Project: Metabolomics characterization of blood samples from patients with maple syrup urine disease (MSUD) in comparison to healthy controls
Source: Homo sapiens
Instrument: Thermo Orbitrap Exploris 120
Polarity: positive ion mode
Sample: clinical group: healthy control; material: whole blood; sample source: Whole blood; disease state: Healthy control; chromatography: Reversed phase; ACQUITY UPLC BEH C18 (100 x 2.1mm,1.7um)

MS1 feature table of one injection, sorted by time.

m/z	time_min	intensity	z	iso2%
358.2588	2.00	2.2e5	-	-
510.3917	2.00	1.9e5	-	-
393.2633	2.00	1.4e5	-	-
183.0804	2.00	1.4e5	-	-
458.3477	2.00	1.1e5	-	-
380.2561	2.00	1.1e6	-	-
414.3214	2.00	5.3e5	1	-
431.7480	2.00	3.2e5	-	-
315.2318	2.00	3.1e5	-	-
574.3522	2.00	2.1e5	-	-
172.9563	2.00	2.1e5	-	-
269.2111	2.00	1.3e5	-	-
193.1223	2.00	1.1e5	-	-
715.5391	2.00	1.1e5	-	-
167.0703	2.01	5.4e5	-	-
282.9104	2.01	4.9e5	-	-
307.2268	2.01	2.4e5	-	-
381.2037	2.01	2.0e5	-	-
375.2529	2.01	1.5e5	-	-
835.5885	2.01	1.4e5	-	-
370.2952	2.01	3.0e5	-	-
90.0082	2.01	2.4e5	-	-
456.3530	2.01	1.1e5	-	-
384.2745	2.02	1.5e6	-	-
468.3086	2.02	1.2e6	1	-
456.3321	2.02	2.3e5	-	-
850.5812	2.02	2.1e5	1	-
314.2689	2.02	1.9e5	-	-
357.2782	2.02	1.7e5	-	-
224.0117	2.02	1.4e5	-	-
378.2638	2.02	1.4e5	-	-
139.9633	2.02	1.3e5	-	-
287.8888	2.02	1.3e5	-	-
383.2193	2.02	1.2e5	-	-
622.4447	2.02	1.2e5	-	-
678.4708	2.02	1.1e5	-	-
399.3583	2.02	1.1e5	-	-
425.3009	2.02	1.1e5	-	-
389.2299	2.02	1.3e6	1	-
223.9884	2.02	1.1e6	-	-
